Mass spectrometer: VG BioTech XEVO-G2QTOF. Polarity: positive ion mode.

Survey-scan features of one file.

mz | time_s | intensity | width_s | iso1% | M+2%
532.335 | 409 | 1.9e2 | 1 | - | -
139.989 | 409 | 1.8e2 | 6 | - | -
113.015 | 409 | 1.3e2 | 9 | - | -
470.271 | 409 | 1.3e2 | 3 | - | -
527.244 | 410 | 4.0e2 | 2 | - | -
455.276 | 410 | 3.6e2 | 2 | - | -
155.104 | 410 | 2.0e2 | 2 | - | -
102.033 | 410 | 1.7e2 | 4 | - | -
567.225 | 410 | 1.6e2 | 4 | - | -
438.278 | 410 | 1.6e2 | 2 | - | -
295.208 | 410 | 1.4e2 | 3 | - | -
455.283 | 410 | 2.6e2 | 3 | - | -
153.125 | 410 | 2.1e2 | 2 | - | -
186.954 | 410 | 1.6e2 | 2 | - | -
182.962 | 410 | 1.4e2 | 2 | - | -
489.314 | 410 | 1.3e2 | 4 | - | -
186.978 | 410 | 1.3e2 | 1 | - | -
534.337 | 410 | 2.2e2 | 11 | - | -
139.985 | 410 | 2.0e2 | 6 | - | -
293.203 | 410 | 1.6e2 | 2 | - | -
490.317 | 410 | 3.6e2 | 2 | - | -
518.347 | 410 | 3.2e2 | 2 | - | -
199.986 | 410 | 1.7e2 | 1 | - | -
171.992 | 410 | 1.6e2 | 2 | - | -
193.158 | 410 | 1.5e2 | 1 | - | -
506.320 | 411 | 1.3e2 | 2 | - | -
228.194 | 411 | 3.4e2 | 10 | - | -
531.309 | 411 | 1.4e2 | 10 | - | -
1018.599 | 412 | 4.0e2 | 8 | - | -
530.316 | 412 | 3.8e2 | 9 | - | -
997.520 | 412 | 2.3e2 | 6 | - | -
266.631 | 414 | 4.0e2 | 7 | - | -
285.101 | 414 | 3.2e2 | 7 | - | -
472.270 | 414 | 2.3e2 | 6 | - | -
274.618 | 414 | 2.2e2 | 8 | - | -
1020.618 | 414 | 2.0e2 | 4 | - | -
634.323 | 414 | 1.9e2 | 8 | - | -
519.320 | 414 | 1.4e2 | 8 | - | -
292.614 | 414 | 1.3e2 | 8 | - | -
305.119 | 415 | 3.6e2 | 8 | - | -
239.165 | 418 | 2.2e2 | 4 | - | -
111.521 | 419 | 2.7e2 | 5 | - | -
171.148 | 419 | 1.5e2 | 4 | - | -
267.170 | 419 | 4.1e2 | 4 | - | -
169.976 | 419 | 1.9e2 | 5 | - | -
147.117 | 419 | 1.3e2 | 3 | - | -
424.280 | 419 | 1.3e2 | 1 | - | -
471.281 | 420 | 3.0e2 | 2 | - | -
415.228 | 420 | 2.2e2 | 2 | - | -
110.018 | 420 | 1.9e2 | 1 | - | -
125.093 | 420 | 1.8e2 | 4 | - | -
149.932 | 420 | 1.5e2 | 3 | - | -
975.557 | 420 | 1.5e2 | 3 | - | -
130.050 | 420 | 1.3e2 | 4 | - | -
94.044 | 420 | 1.2e2 | 2 | - | -
453.269 | 420 | 3.6e2 | 3 | 45 | -
223.062 | 420 | 2.8e2 | 4 | - | -
90.504 | 420 | 2.3e2 | 2 | - | -
183.138 | 420 | 1.9e2 | 2 | - | -
128.950 | 420 | 1.4e2 | 10 | - | -
279.101 | 420 | 1.5e2 | 1 | - | -
186.960 | 420 | 1.2e2 | 2 | - | -
459.303 | 421 | 2.5e2 | 1 | - | -
459.323 | 421 | 2.3e2 | 1 | - | -
123.082 | 421 | 2.0e2 | 2 | - | -
112.516 | 421 | 1.8e2 | 1 | - | -
497.264 | 421 | 1.3e2 | 2 | - | -
265.160 | 421 | 2.9e2 | 2 | - | -
460.313 | 421 | 1.5e2 | 3 | - | -
186.979 | 421 | 1.3e2 | 2 | - | -
451.253 | 421 | 3.6e2 | 2 | - | -
406.277 | 421 | 2.0e2 | 2 | - | -
471.269 | 421 | 3.3e2 | 2 | - | -
223.067 | 421 | 2.2e2 | 3 | - | -
517.334 | 421 | 2.2e2 | 3 | - | -
415.221 | 421 | 1.3e2 | 2 | - | -
417.244 | 422 | 4.2e2 | 1 | 34 | -
186.976 | 422 | 2.0e2 | 1 | - | -
158.002 | 422 | 1.7e2 | 1 | - | -
365.137 | 422 | 1.5e2 | 3 | - | -
110.020 | 422 | 2.6e2 | 4 | - | -
153.127 | 422 | 2.0e2 | 4 | - | -
113.017 | 422 | 1.8e2 | 3 | - | -
470.257 | 422 | 1.7e2 | 1 | - | -
502.310 | 422 | 1.3e2 | 2 | - | -
532.317 | 422 | 2.1e2 | 2 | - | -
514.313 | 422 | 1.7e2 | 1 | - | -
436.267 | 422 | 1.6e2 | 2 | - | -
169.977 | 423 | 2.8e2 | 1 | - | -
188.959 | 423 | 2.0e2 | 1 | - | -
90.509 | 423 | 2.0e2 | 2 | - | -
526.237 | 423 | 1.6e2 | 1 | - | -
211.173 | 423 | 1.2e2 | 1 | - | -
453.259 | 423 | 2.7e2 | 2 | - | -
199.163 | 423 | 1.4e2 | 2 | - | -
509.245 | 423 | 2.1e2 | 1 | - | -
160.098 | 423 | 1.4e2 | 4 | - | -
102.035 | 423 | 1.4e2 | 2 | - | -
111.525 | 424 | 1.7e2 | 2 | - | -
139.987 | 424 | 2.6e2 | 4 | - | -
